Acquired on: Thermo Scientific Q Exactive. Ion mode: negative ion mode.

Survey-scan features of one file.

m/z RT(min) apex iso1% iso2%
87.045 9.89 3.6e5 - -
235.953 9.89 1.8e5 - -
256.059 9.89 1.5e5 - -
138.019 9.90 4.3e5 - -
181.966 9.90 4.0e5 - -
183.963 9.90 1.5e5 - -
101.061 9.91 4.4e5 - -
87.009 9.92 1.8e5 - -
106.041 9.92 1.6e5 - -
208.985 9.92 7.2e5 - -
328.962 9.94 1.1e5 - -
83.025 9.95 4.5e5 - -
115.076 9.95 4.6e5 - -
418.000 9.95 1.8e5 - -
543.015 9.96 1.2e5 - -
272.999 9.96 1.4e5 - -
286.978 9.98 1.2e5 - -
123.962 9.99 6.4e5 - -
73.029 9.99 5.7e5 2 -
83.025 9.99 4.5e5 - -
74.024 9.99 1.2e5 - -
101.061 10.00 4.5e5 - -
521.032 10.00 2.1e5 - -
105.989 10.01 3.5e5 - -
124.052 10.01 7.6e5 - -
83.025 10.01 4.0e5 - -
499.051 10.03 3.7e5 13 23
250.026 10.03 1.2e5 - -
124.051 10.04 9.3e5 - -
251.018 10.04 2.3e5 - -
624.065 10.04 1.7e5 10 25
150.023 10.04 1.6e5 - -
130.051 10.04 1.1e5 - -
101.061 10.04 4.4e5 - -
123.964 10.05 8.6e5 - -
124.053 10.06 7.5e5 - -
87.009 10.06 2.0e5 - -
187.003 10.06 2.2e5 - -
74.024 10.06 1.1e5 - -
83.025 10.08 4.4e5 - -
125.007 10.09 6.7e5 - -
128.035 10.09 3.5e5 - -
128.071 10.09 2.0e5 - -
130.042 10.10 3.6e5 - -
277.084 10.10 2.3e5 - -
106.981 10.10 2.0e5 - -
123.963 10.11 9.4e5 2 5
124.053 10.11 6.1e5 - -
126.011 10.12 4.8e5 - -
81.953 10.12 1.4e5 - -
101.061 10.15 4.5e5 - -
616.130 10.15 1.1e5 - -
491.115 10.15 1.3e5 - -
125.004 10.16 2.7e5 - -
123.964 10.18 7.2e5 - -
123.962 10.19 7.4e5 - -
101.061 10.19 4.4e5 - -
140.035 10.20 2.9e5 - -
247.166 10.21 4.4e5 - -
138.019 10.23 4.2e5 - -
96.045 10.23 1.6e5 - -
184.025 10.24 1.4e5 - -
101.061 10.24 4.4e5 - -
106.041 10.25 1.1e5 - -
130.042 10.26 2.1e5 - -
356.171 10.26 1.4e5 - -
122.976 10.26 2.3e5 - -
124.051 10.28 7.2e5 - -
123.964 10.30 7.5e5 - -
123.962 10.33 4.8e5 - -
283.078 10.34 2.2e5 - -
87.045 10.35 3.3e5 - -
124.051 10.36 6.5e5 - -
130.039 10.40 7.2e5 - -
130.135 10.42 5.8e5 - -
130.135 10.46 4.4e5 - -
230.046 10.49 1.2e5 - -
123.963 10.50 5.3e5 - -
124.052 10.51 5.0e5 - -
124.984 10.51 1.1e5 - -
123.964 10.55 4.6e5 - -
130.040 10.55 3.0e5 - -
124.050 10.55 1.3e5 - -
87.020 10.56 1.5e5 - -
130.135 10.60 2.5e5 - -
130.039 10.62 2.3e5 - -
179.988 10.62 1.1e5 - -
123.962 10.65 4.3e5 - -
124.051 10.66 4.2e5 - -
123.963 10.69 4.0e5 - -
130.040 10.69 1.7e5 - -
127.076 10.71 4.3e5 - -
130.135 10.72 1.7e5 - -
124.052 10.73 3.4e5 - -
124.052 10.75 4.1e5 - -
152.048 10.76 2.4e5 - -
124.052 10.78 3.4e5 - -
241.086 10.79 2.6e5 - -
297.145 10.79 2.0e5 - -
349.080 10.79 1.3e5 19 -
